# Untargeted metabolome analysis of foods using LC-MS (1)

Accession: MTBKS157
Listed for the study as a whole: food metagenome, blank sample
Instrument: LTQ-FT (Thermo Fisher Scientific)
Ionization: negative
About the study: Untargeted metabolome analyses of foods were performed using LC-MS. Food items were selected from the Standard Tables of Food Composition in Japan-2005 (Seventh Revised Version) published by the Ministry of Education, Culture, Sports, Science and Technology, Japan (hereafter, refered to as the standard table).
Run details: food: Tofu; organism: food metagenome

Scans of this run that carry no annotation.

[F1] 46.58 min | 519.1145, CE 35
(271.1068 219)  (433.2123 101)  (475.1895 10000)

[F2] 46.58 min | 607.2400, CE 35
(193.1134 189)  (371.0982 104)  (389.1758 394)  (390.3277 207)  (407.3278 582)  (408.4718 252)  (409.1568 160)  (413.0829 347)  (433.2148 360)  (434.3441 216)  (451.2661 1451)  (452.2439 607)  (533.3685 779)  (545.3129 6567)  (546.5012 182)  (547.1102 302)  (563.3020 6128)  (577.2822 614)  (589.2657 10000)  (590.1369 128)

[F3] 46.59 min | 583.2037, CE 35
(166.9846 100)  (181.1019 190)  (182.0512 975)  (197.0974 5181)  (221.1369 105)  (223.0674 410)  (241.0668 725)  (247.2226 220)  (265.1189 355)  (283.1674 430)  (289.2216 498)  (307.0533 306)  (325.2885 414)  (385.2622 3181)  (403.1917 108)  (421.2209 2910)  (439.3231 10000)  (451.3004 104)  (480.7035 353)  (481.3962 3398)  (521.3620 977)  (539.2893 161)  (561.8879 148)  (565.3888 134)

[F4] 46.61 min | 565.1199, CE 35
(172.9249 1047)  (191.1049 386)  (193.0658 526)  (197.0772 483)  (261.1373 338)  (265.0938 604)  (297.2750 166)  (323.1025 360)  (327.1198 1779)  (341.1702 1144)  (349.3148 104)  (353.1403 166)  (357.1837 203)  (359.2343 245)  (361.2946 127)  (367.1646 7080)  (371.1179 10000)  (385.1144 142)  (389.1024 1077)  (397.1321 864)  (503.0551 168)  (519.1657 143)  (546.8442 500)

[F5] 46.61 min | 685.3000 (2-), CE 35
(206.8557 189)  (317.2679 173)  (373.3887 245)  (381.4908 136)  (443.2510 195)  (447.1099 249)  (461.0643 455)  (487.0537 398)  (491.5797 251)  (492.4204 156)  (519.7752 233)  (523.2702 207)  (525.2888 173)  (537.2944 156)  (553.1584 226)  (568.5350 199)  (599.2293 197)  (605.4057 189)  (609.6839 232)  (624.2783 335)  (625.2648 350)  (638.6534 390)  (640.3409 632)  (641.2537 837)  (646.1409 289)  (647.3995 179)  (649.2736 451)  (653.2983 1179)  (655.0534 152)  (659.1315 172)  (662.1901 10000)  (663.3176 587)  (666.9994 1404)  (667.6964 156)  (691.5093 151)  (1121.8741 152)

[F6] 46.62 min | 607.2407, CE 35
(389.2485 510)  (390.3313 231)  (407.2626 455)  (408.3235 119)  (409.2163 145)  (412.9872 124)  (433.2662 333)  (434.3671 155)  (451.2520 1443)  (452.2642 569)  (533.3547 629)  (545.3539 6011)  (546.6853 101)  (547.3405 263)  (563.3288 5737)  (577.3736 576)  (589.2919 10000)

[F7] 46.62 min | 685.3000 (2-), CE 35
(639.1111 106)  (641.0848 176)  (662.3632 10000)  (667.2048 100)

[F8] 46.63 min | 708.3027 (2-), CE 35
(242.1141 539)  (393.6628 444)  (406.2422 420)  (417.1767 1749)  (418.4276 418)  (419.2010 537)  (422.3759 536)  (425.1685 420)  (458.4123 497)  (490.2656 622)  (511.2614 450)  (514.2643 465)  (524.9538 521)  (576.4382 590)  (587.9520 912)  (610.1457 449)  (620.4177 1326)  (628.5226 462)  (645.1093 1178)  (661.3946 764)  (662.7663 10000)  (663.6893 4231)  (664.3842 1553)  (667.4308 729)  (669.8000 427)  (672.0463 3672)  (673.3990 719)  (675.4666 599)  (684.8409 3635)  (687.9178 894)  (689.1747 1804)  (690.3254 2705)  (1235.8472 556)  (1309.7609 491)  (1325.5559 3176)  (1326.6614 4417)

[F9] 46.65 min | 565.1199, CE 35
(172.9807 1055)  (191.0382 427)  (193.1171 533)  (197.0903 870)  (261.1572 241)  (265.0427 652)  (297.3317 125)  (323.2296 590)  (327.2001 1558)  (341.1714 1459)  (353.0640 431)  (357.2311 487)  (359.1531 173)  (361.3211 199)  (367.0683 9702)  (371.1130 10000)  (389.1909 1199)  (397.0869 989)  (502.9937 174)  (518.9886 304)  (547.0363 646)

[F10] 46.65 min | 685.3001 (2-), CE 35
(268.1870 193)  (372.0509 273)  (399.1379 558)  (413.2589 238)  (418.1880 180)  (419.4053 366)  (456.2398 181)  (461.3760 301)  (468.3433 330)  (487.0391 381)  (491.1179 255)  (523.2279 274)  (543.7028 309)  (589.2098 227)  (593.2855 153)  (604.2850 260)  (618.6084 149)  (622.6008 205)  (624.3320 232)  (625.3652 288)  (627.2598 157)  (631.3973 531)  (632.1245 265)  (637.4117 156)  (639.2142 1105)  (641.2387 1129)  (642.4562 196)  (653.3532 1655)  (654.4034 186)  (661.6591 1945)  (662.3558 10000)  (663.7772 359)  (666.8603 1379)  (667.7487 308)  (689.2149 164)  (787.3011 163)

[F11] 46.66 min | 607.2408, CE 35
(193.0674 141)  (389.2622 431)  (390.3051 287)  (407.3140 526)  (408.4505 162)  (409.2313 109)  (413.0569 171)  (433.2316 259)  (434.2560 152)  (451.3309 1494)  (452.2715 623)  (533.2825 624)  (545.3137 6338)  (547.1371 448)  (563.2945 5952)  (577.3791 549)  (589.4011 10000)

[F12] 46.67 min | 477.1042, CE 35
(269.0570 3313)  (271.0921 268)  (272.1715 251)  (431.1660 10000)

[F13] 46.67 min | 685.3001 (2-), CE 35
(639.2830 106)  (641.3924 148)  (662.3132 10000)  (667.1559 216)

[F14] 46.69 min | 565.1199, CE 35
(172.9211 858)  (191.0485 325)  (193.0833 547)  (197.1403 676)  (261.1406 216)  (265.1547 463)  (297.1365 127)  (308.9817 115)  (323.1821 529)  (327.1409 1361)  (341.1469 1062)  (353.0588 202)  (357.2642 593)  (361.1606 118)  (367.0942 10000)  (371.1323 7949)  (385.1758 293)  (389.1673 871)  (397.0280 529)  (518.9487 205)  (546.9201 321)

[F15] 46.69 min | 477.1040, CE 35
(269.1642 3530)  (271.0735 254)  (272.1811 414)  (431.1685 10000)

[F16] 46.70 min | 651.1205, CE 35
(192.9863 1608)  (197.0663 2808)  (214.9817 331)  (232.9951 351)  (236.9328 551)  (265.1509 3157)  (279.1008 729)  (287.1426 312)  (305.2504 1754)  (309.1807 486)  (323.0994 682)  (327.2464 705)  (349.1972 1154)  (353.1149 944)  (367.2792 659)  (369.1365 1869)  (393.1096 472)  (409.2193 408)  (413.0508 10000)  (452.9789 4966)  (459.2526 845)  (503.2493 1414)  (512.0978 390)  (547.1202 807)  (555.4086 376)  (590.4910 515)  (591.0985 7681)  (605.0324 595)  (606.4485 511)  (607.2237 1592)  (615.1830 708)  (618.6169 354)  (626.9785 324)  (627.8375 856)  (631.6872 1597)  (632.6609 4763)

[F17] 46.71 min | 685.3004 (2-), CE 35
(484.3739 121)  (639.1187 238)  (649.5418 129)  (650.1745 111)  (662.3888 10000)  (663.6127 247)

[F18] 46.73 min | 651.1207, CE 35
(193.1245 2778)  (197.0040 1624)  (214.8640 1052)  (217.8937 380)  (237.1251 622)  (265.1447 4338)  (276.9421 386)  (279.1770 862)  (305.0591 2059)  (349.0433 671)  (353.0324 602)  (365.2018 523)  (369.0497 1160)  (393.1270 757)  (394.2223 513)  (399.2001 404)  (409.1012 438)  (413.0315 10000)  (431.1239 337)  (452.8323 4941)  (453.5483 455)  (459.1975 792)  (503.2054 542)  (507.6553 349)  (539.7529 402)  (546.9451 651)  (590.9670 9209)  (604.3570 873)  (605.2338 571)  (607.0259 2678)  (613.3018 336)  (615.2672 389)  (619.5572 664)  (627.4899 752)  (632.5748 8618)  (633.4431 2057)

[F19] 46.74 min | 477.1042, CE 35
(269.0897 3586)  (431.1619 10000)  (459.2975 139)

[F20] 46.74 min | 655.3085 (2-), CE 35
(457.0484 127)  (493.3600 139)  (511.3549 935)  (552.6780 273)  (553.4163 303)  (611.0980 132)  (624.6408 583)  (632.3610 10000)  (633.4078 858)  (634.1968 305)  (637.0271 431)  (1103.4410 131)

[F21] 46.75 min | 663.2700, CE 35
(319.2559 221)  (494.5837 278)  (495.4250 124)  (545.3677 321)  (551.4322 104)  (560.3690 2498)  (561.0514 1707)  (569.3217 765)  (571.1823 110)  (587.3157 7793)  (590.9605 132)  (593.3815 191)  (601.3448 172)  (613.4177 580)  (619.4338 139)  (631.2789 10000)  (632.3275 1910)  (633.0805 1506)  (639.5366 266)  (641.3452 3757)  (642.0438 3401)  (644.8242 363)  (645.4517 872)

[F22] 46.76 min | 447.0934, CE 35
(150.9954 356)  (179.0320 102)  (227.0932 146)  (243.1123 129)  (255.0538 1238)  (256.2524 366)  (269.0623 169)  (284.0587 8862)  (285.0563 10000)  (299.2057 361)  (320.1983 709)  (327.2022 2079)  (328.1325 101)  (357.1495 128)  (419.2249 179)

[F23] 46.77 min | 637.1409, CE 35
(197.0278 1276)  (204.9719 112)  (208.1533 210)  (215.0489 391)  (223.1383 3025)  (232.1362 181)  (237.0950 269)  (247.1902 348)  (263.0375 131)  (265.0435 1058)  (291.1764 1368)  (309.0296 697)  (335.1243 228)  (353.1219 348)  (369.0676 418)  (371.0638 664)  (379.2051 277)  (394.8915 566)  (412.9559 2939)  (431.1118 352)  (438.4680 450)  (439.0858 4614)  (533.0198 549)  (577.0195 10000)  (618.9420 157)

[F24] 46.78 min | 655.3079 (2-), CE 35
(457.0255 114)  (486.5989 128)  (511.3284 1169)  (552.7319 599)  (553.5046 277)  (595.3609 257)  (602.7811 136)  (609.1342 129)  (611.2129 139)  (624.4657 441)  (625.4668 103)  (632.3662 10000)  (633.7400 864)  (637.0110 307)  (1103.5808 215)

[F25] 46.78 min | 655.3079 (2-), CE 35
(511.3209 383)  (553.1788 131)  (632.3439 10000)  (637.0231 151)  (1103.6086 182)

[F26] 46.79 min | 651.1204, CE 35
(192.9667 1492)  (197.0991 1061)  (214.9803 741)  (249.1731 414)  (265.1440 3503)  (278.9440 844)  (290.1389 277)  (305.0650 1521)  (309.1377 415)  (327.1074 572)  (347.0419 278)  (349.1215 725)  (353.1434 500)  (361.0294 285)  (369.1304 1636)  (387.2300 392)  (393.0912 644)  (408.9297 956)  (412.9739 9829)  (452.9517 4839)  (459.1523 892)  (483.3437 336)  (507.3431 512)  (529.7380 377)  (547.0271 600)  (565.1390 383)  (569.5157 473)  (590.9174 5840)  (606.7365 1930)  (607.4417 412)  (627.3922 1554)  (631.2874 285)  (632.3387 10000)  (633.0804 7266)  (641.6407 449)  (642.4891 325)

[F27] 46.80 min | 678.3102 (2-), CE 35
(367.3314 255)  (516.3608 280)  (523.0430 314)  (529.2468 514)  (547.4171 357)  (552.8935 265)  (575.7083 312)  (585.5899 374)  (590.0494 303)  (591.2489 486)  (595.3676 390)  (601.4337 443)  (606.3900 350)  (615.5051 292)  (616.4240 406)  (619.3080 424)  (624.5815 2522)  (633.5330 2067)  (634.3477 345)  (635.2067 1056)  (640.0145 441)  (642.2833 281)  (646.3474 358)  (647.3271 319)  (651.1716 668)  (654.1794 2262)  (654.8578 10000)  (655.9827 335)  (656.7244 285)  (659.1894 1888)  (660.1055 1296)  (1147.6562 361)  (1265.8912 898)  (1266.9370 1063)  (1309.6543 1060)  (1311.0837 586)

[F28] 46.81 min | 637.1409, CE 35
(197.0214 1215)  (205.0475 205)  (208.1352 179)  (214.9527 353)  (223.0981 3171)  (237.1256 316)  (247.2007 406)  (263.1682 141)  (265.1025 1195)  (291.0786 1271)  (309.0699 525)  (335.0656 273)  (353.1354 280)  (369.0266 466)  (371.1720 609)  (379.1010 330)  (394.9908 341)  (413.0494 3594)  (430.9911 364)  (438.9226 4978)  (457.1508 148)  (532.9350 467)  (576.9092 10000)

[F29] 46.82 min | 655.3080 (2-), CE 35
(253.0676 246)  (349.1431 104)  (457.0322 147)  (475.3875 115)  (493.4154 227)  (511.3724 2996)  (552.5181 2607)  (553.4103 1527)  (573.3854 225)  (593.3386 286)  (595.2949 212)  (613.2899 142)  (624.6946 1609)  (625.4774 130)  (632.3154 10000)  (633.5424 2915)  (634.5030 776)  (636.9337 376)  (973.6219 128)  (974.5892 114)  (1103.7417 338)

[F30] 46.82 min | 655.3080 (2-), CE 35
(511.2960 378)  (552.7443 193)  (553.4612 136)  (632.3748 10000)  (633.7068 293)  (634.4028 155)  (1103.6129 164)

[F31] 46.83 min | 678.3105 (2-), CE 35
(383.2267 282)  (393.2505 251)  (411.0886 360)  (546.6960 260)  (568.3156 290)  (573.0858 761)  (574.4765 376)  (575.9692 302)  (591.2326 427)  (595.5424 364)  (600.2928 235)  (601.3393 297)  (619.1356 522)  (624.3272 1871)  (624.9901 2365)  (625.8305 283)  (632.0192 301)  (633.7619 4277)  (634.4691 543)  (635.3945 1710)  (640.1048 429)  (641.8976 828)  (645.5788 336)  (651.0397 367)  (654.7416 10000)  (655.5790 296)  (659.3502 1029)  (660.4252 1998)  (855.9723 303)  (967.2913 278)  (1194.3502 296)  (1251.7352 482)  (1266.0221 670)  (1266.8538 1101)  (1309.7579 764)  (1310.6804 2637)

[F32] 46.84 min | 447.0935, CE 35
(150.9112 261)  (179.0170 111)  (227.0748 211)  (243.0466 151)  (255.0625 1401)  (256.1051 183)  (269.0339 119)  (284.0484 8965)  (285.1292 10000)  (286.2057 124)  (299.1417 298)  (327.1752 1884)  (328.1788 108)  (357.1989 255)

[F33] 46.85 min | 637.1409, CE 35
(197.0913 1462)  (204.9995 216)  (208.1661 161)  (214.9887 329)  (223.0363 3406)  (232.1073 136)  (233.1366 109)  (237.1429 337)  (247.1329 479)  (263.1587 108)  (265.0695 1125)  (291.1306 1528)  (309.0126 706)  (327.1564 101)  (334.9977 264)  (353.1746 354)  (369.0799 425)  (371.1218 852)  (379.1914 355)  (395.1122 417)  (413.0445 3987)  (431.0323 530)  (438.9595 5488)  (532.8555 591)  (577.0344 10000)  (595.0521 113)

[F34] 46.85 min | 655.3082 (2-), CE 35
(511.2681 696)  (553.0494 706)  (624.9262 373)  (632.3594 10000)  (633.2145 121)  (634.0544 574)  (637.0867 102)  (1103.6365 170)

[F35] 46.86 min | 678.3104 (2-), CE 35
(325.1439 150)  (411.2681 143)  (423.3885 158)  (454.7103 207)  (508.3256 142)  (513.4127 196)  (516.4915 157)  (523.2238 167)  (573.3068 397)  (591.2436 524)  (592.4314 330)  (595.1879 207)  (597.3538 263)  (618.1749 165)  (619.1677 195)  (624.7542 2773)  (625.5145 328)  (633.7151 1832)  (634.3657 666)  (635.1991 1595)  (636.7739 164)  (639.8659 330)  (642.2690 430)  (651.2800 294)  (654.7747 10000)  (655.6562 159)  (656.5102 151)  (657.4031 216)  (659.3872 986)  (660.1422 622)  (1250.5612 246)  (1265.9037 350)  (1266.6427 372)  (1309.5737 533)  (1310.5809 1510)  (1311.6302 873)

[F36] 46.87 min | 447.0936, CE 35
(151.0092 302)  (227.0640 188)  (243.0500 166)  (255.0174 1581)  (256.1230 291)  (257.1370 155)  (269.1074 201)  (284.0479 9800)  (285.0756 10000)  (299.0670 338)  (320.0811 114)  (327.2118 2151)  (357.2209 193)  (419.2746 138)

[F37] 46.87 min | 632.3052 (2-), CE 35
(390.1598 111)  (460.5684 170)  (469.1942 171)  (528.5110 803)  (542.3141 131)  (551.5633 5537)  (559.9549 540)  (580.7225 130)  (586.5386 145)  (587.4012 127)  (601.5587 1582)  (613.4104 268)  (614.3826 296)  (623.4004 1030)  (759.5231 136)  (763.6209 185)  (781.3713 398)  (850.0018 120)  (921.5421 759)  (922.6455 255)  (939.5587 959)  (940.7134 321)  (941.6423 2009)  (942.5746 597)  (957.4453 166)  (1041.7329 108)  (1085.5330 1500)  (1086.5458 486)  (1101.5764 107)  (1103.5808 10000)  (1104.6862 5581)

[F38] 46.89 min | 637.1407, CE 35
(197.1694 1500)  (197.9511 748)  (208.9080 306)  (214.9135 535)  (223.0003 4680)  (224.2411 1902)  (232.9434 860)  (237.0436 572)  (248.1600 838)  (265.1339 833)  (266.2203 692)  (291.2121 787)  (292.1068 947)  (309.1004 609)  (309.9785 544)  (317.3850 322)  (328.0362 313)  (353.2314 379)  (354.2228 442)  (370.1385 695)  (372.2141 490)  (380.2374 788)  (394.9606 393)  (413.0865 3044)  (414.0165 3052)  (431.2077 834)  (431.9892 698)  (438.8968 1400)  (439.9472 6255)  (457.4337 342)  (474.3653 330)  (533.7312 844)  (553.4146 583)  (576.2476 657)  (577.5137 4575)  (578.1161 10000)

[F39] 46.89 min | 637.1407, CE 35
(197.1217 226)  (219.0717 187)  (223.1989 756)  (224.1006 1102)  (225.0847 247)  (234.1376 338)  (237.1978 427)  (247.0720 231)  (248.2380 201)  (253.0302 181)  (265.0561 598)  (267.0498 171)  (292.1469 305)  (292.9415 476)  (295.1723 166)  (371.1336 264)  (372.2305 608)  (379.2254 331)  (394.8625 297)  (412.9574 1093)  (413.7073 452)  (414.8217 726)  (433.1436 938)  (438.7826 644)  (439.7833 490)  (441.0501 649)  (510.3680 351)  (513.2342 314)  (578.9954 10000)  (586.4619 198)  (593.2060 413)  (594.0472 220)  (595.6083 257)  (609.1860 398)  (618.3510 845)  (621.6028 325)

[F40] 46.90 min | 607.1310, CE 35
(182.0903 138)  (193.1438 1411)  (197.0079 2251)  (202.0862 294)  (214.9486 561)  (217.1330 528)  (233.0447 309)  (237.1117 144)  (261.1159 1644)  (265.0121 975)  (304.9571 269)  (309.0599 464)  (349.1516 304)  (353.1525 395)  (365.1093 490)  (367.1769 137)  (369.0417 722)  (371.0255 990)  (407.7434 217)  (408.9941 2764)  (413.0274 5234)  (431.1985 827)  (443.1552 175)  (451.2863 587)  (452.3527 210)  (463.3854 179)  (502.9225 663)  (533.5281 167)  (545.3594 1598)  (546.9688 10000)  (560.3786 229)  (563.3033 1010)  (576.0073 281)  (577.2175 308)  (588.2687 264)  (589.3320 2426)
